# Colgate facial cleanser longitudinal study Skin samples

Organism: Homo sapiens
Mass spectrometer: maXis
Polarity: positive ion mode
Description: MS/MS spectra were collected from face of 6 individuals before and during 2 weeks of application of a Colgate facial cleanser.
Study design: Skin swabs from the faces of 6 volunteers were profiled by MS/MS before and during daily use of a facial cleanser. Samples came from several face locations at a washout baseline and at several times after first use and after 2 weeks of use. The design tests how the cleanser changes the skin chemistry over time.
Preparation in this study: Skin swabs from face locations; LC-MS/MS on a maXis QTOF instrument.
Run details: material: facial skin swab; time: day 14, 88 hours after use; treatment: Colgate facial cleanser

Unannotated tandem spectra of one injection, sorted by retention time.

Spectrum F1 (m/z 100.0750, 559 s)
99.0600 198
100.0758 999

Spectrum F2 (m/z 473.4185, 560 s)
171.1394 310
185.1529 57
199.1685 999
200.1724 267
226.2180 55
227.2142 42
265.2587 32
307.1025 34
333.1934 45
371.1772 30
470.3618 36
471.3341 67

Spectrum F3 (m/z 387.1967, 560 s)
99.0429 98
101.0590 142
164.1147 181
168.0766 219
211.2527 53
223.0622 181
250.9989 116
253.0001 196
268.1535 219
309.1599 80
309.2135 160
327.0016 151
329.0008 290
329.1501 246
339.3438 267
341.1901 166
373.4413 119
385.2684 151
385.2975 365
387.2011 999

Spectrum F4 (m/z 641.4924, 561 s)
97.1045 19
101.0555 17
103.0008 17
111.0814 22
117.0898 25
177.1162 15
196.1457 15
199.1675 21
203.9784 18
227.2039 18
257.2424 19
307.2648 38
326.2734 16
327.1895 16
411.2838 19
475.1812 15
475.2046 16
525.4918 19
561.4520 17
639.4788 37
639.5134 45
641.4955 999

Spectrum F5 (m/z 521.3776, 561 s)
149.0187 114
160.1228 174
177.1102 124
191.1740 133
199.0942 109
213.2160 73
254.2514 103
263.1903 90
264.1313 77
291.2250 195
299.0634 77
309.2760 88
327.2447 171
346.9645 64
356.2897 144
396.3905 60
407.2473 51
461.3929 84
503.1013 84
504.4857 129
519.4035 94
521.3788 999

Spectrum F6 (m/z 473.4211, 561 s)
157.1205 68
171.0965 38
171.1369 999
172.1448 176
173.1437 107
175.1290 90
185.1555 74
199.1638 185
200.1749 107
205.1669 64
226.2243 130
227.2204 92
251.0508 64
276.1054 77
319.2761 88
343.0875 78
363.1558 57
417.2860 50
425.2821 58
430.3558 55
471.3271 323

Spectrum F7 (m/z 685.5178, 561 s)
115.1104 276
117.0846 276
133.0851 299
159.1410 252
171.1327 161
175.1319 245
199.0901 172
257.2455 226
291.2140 156
314.3148 180
367.1701 159
373.2163 193
407.2221 161
439.3905 164
465.3484 174
489.7932 213
495.3896 185
537.4825 161
597.9375 205
682.5287 159
683.5005 533
685.5176 999

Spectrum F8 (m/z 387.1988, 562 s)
79.0518 562
123.0827 656
140.0766 552
163.1121 135
168.1063 604
235.1421 343
327.2639 718
329.1596 541
329.2277 510
338.3440 448
351.2064 271
385.2582 999

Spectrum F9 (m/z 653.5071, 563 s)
109.1025 325
117.0924 273
123.0774 292
123.1142 250
125.0693 302
133.0862 259
175.1392 420
177.1101 292
203.1307 320
211.0898 278
219.1642 245
228.1697 344
242.0982 245
253.1764 250
279.1753 283
301.1171 264
443.3279 504
444.3397 306
485.3487 999
486.3446 514
633.4497 269
651.4771 391

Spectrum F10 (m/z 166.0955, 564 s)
124.0883 270
166.0968 999

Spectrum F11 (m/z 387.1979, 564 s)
111.1176 38
115.0767 118
131.0695 130
149.0200 94
183.1042 132
253.0011 137
327.0665 99
339.3473 52
351.1602 116
355.1520 64
385.2567 196
385.2927 189
387.2004 999

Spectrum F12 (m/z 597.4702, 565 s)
87.0459 19
109.0632 15
117.0864 12
124.0858 13
147.1078 13
160.9488 11
225.0563 15
280.2542 13
281.2513 12
285.0542 9
291.2597 11
297.0724 11
307.2546 9
309.2656 15
326.9911 11
328.3286 11
339.1440 13
357.0729 11
581.5420 15
595.2827 9
595.4873 23
597.4642 999

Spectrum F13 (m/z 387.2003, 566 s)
109.0689 285
181.0828 146
185.1039 188
190.9514 183
195.2106 91
223.0689 140
227.1668 211
243.1657 148
267.1686 108
273.1522 137
281.2540 168
283.1151 148
283.1664 151
325.0677 94
339.3413 114
368.3254 66
385.0871 108
385.1975 146
385.2457 211
385.2944 148
385.3552 340
387.1975 999

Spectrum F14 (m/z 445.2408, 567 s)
124.0828 167
127.1430 56
187.1609 181
221.1613 139
223.0606 150
231.2146 184
258.9514 189
341.2049 156
363.1581 156
428.3542 103
429.0979 192
429.4185 70
432.7796 50
443.2053 117
443.3322 599
445.2436 999

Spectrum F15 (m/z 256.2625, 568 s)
109.0974 92
183.0637 46
209.1187 60
228.2328 52
239.2410 16
252.9227 41
256.2661 999

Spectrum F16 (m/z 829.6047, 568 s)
81.0320 15
101.0984 12
113.0565 10
117.0932 21
141.1626 10
167.0955 11
171.1364 12
227.2012 10
228.1995 14
233.1739 19
256.2388 14
284.2694 18
321.2477 12
362.2028 10
494.3403 13
573.3629 15
601.4072 16
825.6422 16
826.6378 32
827.5851 18
827.6573 18
829.6000 999

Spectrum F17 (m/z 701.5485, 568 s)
97.1015 29
101.0590 44
175.1405 24
283.2539 23
288.0971 33
313.3243 30
315.2116 26
360.3144 32
363.9807 24
371.2462 23
375.2154 22
390.2650 34
401.2315 25
417.2308 22
621.4133 22
685.5272 32
698.4886 78
698.5906 25
698.9905 97
699.5399 245
699.9833 26
701.5569 999

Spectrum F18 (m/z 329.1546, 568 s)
97.0638 165
145.1208 55
181.0849 169
271.2256 193
283.8839 138
286.9015 134
292.2007 127
293.2656 103
308.0289 145
329.1565 999

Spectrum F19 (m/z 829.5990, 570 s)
133.0880 61
163.1023 55
173.1573 81
193.1361 73
233.1739 81
235.0540 72
285.2788 65
286.2792 50
350.2550 60
356.1969 60
361.2291 49
377.2451 59
407.3514 53
528.3077 65
589.3654 77
641.0717 54
683.3720 59
686.4765 63
826.6528 251
827.5825 97
827.6856 54
829.5969 999

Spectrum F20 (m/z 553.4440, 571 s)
95.0063 43
111.0095 36
142.9363 136
175.1092 37
219.2132 39
252.2565 42
256.2513 37
264.2659 162
265.2699 63
283.2743 50
313.2632 55
318.2948 42
336.3217 36
341.3148 52
426.9384 36
480.4405 38
511.2674 59
536.4913 97
537.4169 34
550.5101 48
550.6326 40
553.4393 999

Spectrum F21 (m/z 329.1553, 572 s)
155.0448 170
163.0775 184
219.2066 53
252.0033 213
283.1410 124
293.2145 283
327.2573 135
329.1552 999

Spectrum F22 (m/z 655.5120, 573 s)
87.0430 25
119.1058 12
139.0728 18
161.1156 15
177.1131 12
199.1778 15
213.2136 11
223.0946 10
228.2018 19
233.0934 17
267.2285 14
311.2217 24
315.2788 15
323.2537 11
359.2923 13
395.3705 17
456.3694 13
652.5503 18
653.3787 11
653.4224 11
653.5825 14
655.5071 999

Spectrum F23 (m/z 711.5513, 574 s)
113.1311 247
117.0948 431
142.1646 193
166.1066 253
175.1294 271
197.0795 152
199.0934 262
199.1396 149
203.1331 146
233.1755 303
255.1600 196
271.2564 181
286.2653 155
313.1773 146
363.2612 170
455.3236 217
543.3902 999
544.3955 187
545.3676 181
604.4157 184
708.6226 235
709.5719 297

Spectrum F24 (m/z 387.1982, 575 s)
83.0599 234
98.9831 197
185.1540 187
197.0792 247
206.0103 75
233.2120 119
237.1138 134
283.1523 190
326.0187 153
327.0013 125
329.1621 178
339.3375 156
367.3432 115
379.9005 50
385.1846 197
385.2159 128
385.2661 546
385.2873 634
387.2016 999

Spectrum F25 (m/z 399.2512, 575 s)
127.1191 259
143.0097 162
199.0699 331
217.0952 262
259.1634 151
299.1730 399
381.1642 176
399.2548 999

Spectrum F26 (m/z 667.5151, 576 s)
101.0613 118
177.1098 227
183.0998 148
198.0914 113
213.0708 89
227.1987 114
233.1499 113
257.1025 107
257.2427 109
281.2912 116
295.2521 95
296.1864 100
351.2241 104
355.0861 105
359.2156 95
386.3353 91
457.3568 427
458.3411 136
499.3614 999
500.3588 164
636.4935 163
667.5115 820

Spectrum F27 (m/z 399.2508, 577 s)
80.9435 206
137.0968 153
145.0474 285
153.0494 302
155.1015 210
163.0733 180
181.0829 333
193.1560 307
199.0725 311
279.0624 48
281.2526 228
299.1629 473
302.8508 53
346.2060 193
355.2221 114
381.2525 197
383.2770 245
397.2235 237
397.3384 188
397.3788 166
399.2457 999

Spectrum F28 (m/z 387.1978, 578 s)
136.0480 129
173.1295 119
251.1684 83
271.2077 112
281.1496 195
329.0010 80
339.3392 73
340.3619 78
384.2910 119
385.1758 63
385.2890 456
387.2004 999

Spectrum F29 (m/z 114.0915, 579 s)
113.0700 329
113.1135 323
114.0264 116
114.0926 999
114.1304 119

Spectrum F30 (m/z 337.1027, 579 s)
95.0820 138
100.0778 119
101.8608 45
133.0804 67
163.0732 95
165.1552 90
175.1317 164
193.0847 174
195.1168 250
198.1853 109
249.1486 109
279.1818 67
299.2038 67
321.2462 76
322.3127 174
335.1495 95
335.1798 107
335.2538 97
335.2852 95
337.1002 999

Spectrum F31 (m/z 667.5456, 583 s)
95.0863 91
142.1629 72
143.1406 72
163.1469 65
189.1585 80
199.1512 93
199.2062 77
222.1364 65
229.1891 97
334.2669 127
334.2948 70
382.3232 64
383.1326 67
402.3250 206
403.3286 72
415.2729 67
620.6147 84
648.5182 78
664.4717 71
665.4756 64
665.5658 71
667.5487 999

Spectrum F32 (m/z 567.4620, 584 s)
98.1031 35
124.0859 37
230.1431 27
267.2319 24
281.2952 80
282.2777 484
283.2763 104
299.3058 130
300.2986 57
305.2728 30
307.2542 26
308.2870 31
309.2835 37
309.3280 146
310.3109 433
311.3141 175
313.2663 29
327.3366 64
328.3386 50
383.2284 24
565.5654 721
567.4617 999

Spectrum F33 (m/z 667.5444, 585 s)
87.0426 126
102.0587 71
121.0988 80
122.0840 74
141.1567 66
163.1462 77
203.1325 90
223.0568 62
241.2164 77
255.2346 164
269.2555 76
271.1545 66
283.2579 67
307.1436 75
402.3449 66
421.3421 70
553.3502 71
609.5442 66
664.5685 76
665.5124 85
665.5787 70
667.5456 999

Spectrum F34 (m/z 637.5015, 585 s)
115.0703 34
117.0940 46
175.1303 28
179.1165 39
197.2242 50
216.0948 61
221.1407 42
251.2722 57
273.2343 39
291.2637 33
321.3240 36
330.3207 50
342.2705 44
352.2115 28
366.2624 48
375.1740 37
531.3678 37
563.2933 36
568.4689 41
591.3751 36
620.5124 30
637.5004 999

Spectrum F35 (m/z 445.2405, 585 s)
93.0716 274
126.0841 209
169.0863 141
179.1082 209
183.2130 151
225.0541 138
239.1781 123
352.8808 55
399.2402 138
443.2197 157
443.3320 372
445.2365 999

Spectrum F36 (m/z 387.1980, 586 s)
93.0643 222
97.0667 102
123.0727 139
130.0828 146
135.1262 215
157.0879 180
158.9098 42
167.0650 120
174.9810 90
199.1709 85
227.1371 189
245.0388 90
249.1134 184
269.1406 163
271.0826 113
341.1772 99
351.1833 85
385.2684 106
385.2942 83
385.3326 76
387.2027 999

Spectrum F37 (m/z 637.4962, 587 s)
155.0739 274
175.1352 214
185.0820 167
237.0990 129
257.2516 199
261.0753 126
281.0803 139
321.1661 132
328.2021 167
468.4251 142
491.3185 104
503.2327 95
509.4680 167
575.3373 95
581.5193 123
617.5110 176
618.5128 101
620.4614 107
635.2890 139
635.4395 113
635.4818 170
637.5052 999

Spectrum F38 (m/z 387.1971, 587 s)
175.9933 299
251.1556 359
284.0707 347
328.9968 293
339.7360 167
349.1890 215
385.2607 999

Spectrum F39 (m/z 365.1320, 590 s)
111.0457 188
193.0828 182
205.1229 214
255.1059 130
291.1165 127
307.2108 119
344.1626 38
347.2271 107
348.2259 96
363.2098 70
365.1299 999

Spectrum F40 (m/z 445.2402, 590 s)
80.9521 118
99.1178 151
153.0955 167
186.0372 122
193.1174 26
287.1941 47
320.1193 155
385.2523 87
399.2250 85
443.2081 87
443.2946 238
445.2379 999

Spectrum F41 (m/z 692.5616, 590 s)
124.0838 159
141.1620 240
142.0924 211
167.1065 224
180.0580 227
189.0914 178
229.2010 146
267.2433 156
334.2747 360
351.2281 191
360.2726 256
372.2339 221
376.2806 539
402.3224 412
425.2116 188
438.3233 182
483.2603 149
517.2318 188
545.3673 214
647.4437 169
690.5387 178
692.5638 999

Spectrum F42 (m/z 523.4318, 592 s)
107.0841 898
135.1141 881
166.0977 881
197.0219 423
271.2413 796
281.1434 627
284.2681 796
309.1720 423
333.1505 999
467.2671 711
521.4120 678

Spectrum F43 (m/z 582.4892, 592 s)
93.0683 24
95.0832 43
104.0707 20
109.0984 30
111.0424 33
121.1031 21
124.1054 29
135.1133 32
139.0745 20
142.0821 31
167.1032 21
175.1479 44
182.1590 30
198.1477 23
260.2444 54
267.1169 23
300.2721 21
334.2711 235
364.2868 54
390.2964 23
443.2130 21
582.4846 999

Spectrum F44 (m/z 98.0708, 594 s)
80.9412 125
98.0714 999

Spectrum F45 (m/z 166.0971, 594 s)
124.0893 416
125.0801 33
166.0951 999

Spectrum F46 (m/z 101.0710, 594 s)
100.9517 149
101.0710 999

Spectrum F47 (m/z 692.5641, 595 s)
93.0682 175
99.0792 101
161.1147 93
166.1221 182
233.1778 175
278.2175 136
281.2546 101
294.2905 182
308.2310 118
310.2780 101
352.2284 204
376.2903 99
377.2867 266
394.7583 103
445.3367 95
581.2893 221
645.4452 151
686.0931 111
689.5305 590
690.4585 202
690.5251 382
692.5585 999

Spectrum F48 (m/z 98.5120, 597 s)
75.9544 180
81.9413 163
87.0042 999
90.9470 451
91.1250 118
91.9638 184
96.0107 288
97.0091 482

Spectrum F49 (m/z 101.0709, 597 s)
90.9470 79
101.0708 999

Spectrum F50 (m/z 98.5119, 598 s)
77.8925 34
77.9980 56
81.9381 30
86.0056 33
87.0046 999
88.0077 54
88.9530 79
90.9472 107
96.0095 249
97.0096 207

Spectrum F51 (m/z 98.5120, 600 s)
87.0048 999
87.9703 39
90.0546 46
90.9439 43
93.9614 37
95.9946 58
96.0104 280
97.0091 118
